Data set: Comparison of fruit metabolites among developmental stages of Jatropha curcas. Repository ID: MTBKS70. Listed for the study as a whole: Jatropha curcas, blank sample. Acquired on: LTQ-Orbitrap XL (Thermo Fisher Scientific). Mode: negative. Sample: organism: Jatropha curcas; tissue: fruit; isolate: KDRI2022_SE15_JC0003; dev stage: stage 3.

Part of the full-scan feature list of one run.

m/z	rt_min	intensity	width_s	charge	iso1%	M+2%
582.143	6.29	1.8e5	8	-	-	-
357.104	6.29	1.8e5	14	-	-	-
471.075	6.29	1.6e5	10	-	-	-
619.149	6.29	1.3e5	8	-	-	-
875.325	6.29	1.3e5	13	1	35	-
811.175	6.29	1.2e5	8	-	-	-
924.259	6.29	1.1e5	8	-	-	-
403.109	6.29	1.1e5	8	-	-	-
179.045	6.29	1.1e5	29	-	-	-
473.150	6.29	1.0e5	8	-	-	-
484.015	6.29	9.7e4	13	-	-	-
412.146	6.29	9.1e4	8	-	-	-
522.175	6.29	8.5e4	8	-	-	-
293.009	6.29	8.5e4	14	-	-	-
117.019	6.29	8.4e4	22	-	-	-
324.130	6.29	8.2e4	6	-	-	-
433.075	6.29	8.1e4	6	-	-	-
601.138	6.29	8.0e4	11	-	-	-
269.039	6.29	7.9e4	10	-	-	-
304.112	6.29	7.8e4	14	-	-	-
166.975	6.29	7.6e4	8	-	-	-
579.161	6.29	6.9e4	6	-	-	-
517.163	6.32	4.7e5	8	1	13	-
459.135	6.32	3.8e5	8	-	-	-
147.030	6.32	2.1e5	9	-	-	-
488.161	6.32	1.9e5	14	1	31	-
309.023	6.32	1.5e5	11	-	-	-
205.035	6.32	1.1e5	9	-	-	-
471.135	6.32	9.7e4	18	-	-	-
557.148	6.32	9.2e4	8	-	-	-
551.182	6.32	8.4e4	8	-	-	-
516.193	6.32	8.3e4	11	-	-	-
659.394	6.32	8.2e4	14	1	62	-
401.093	6.32	7.1e4	6	-	-	-
857.182	6.32	7.0e4	8	-	-	-
457.119	6.32	6.8e4	21	-	-	-
209.055	6.32	6.7e4	16	-	-	-
886.303	6.34	5.2e5	6	1	25	-
565.161	6.34	3.5e5	9	1	16	-
439.076	6.34	3.3e5	9	1	15	-
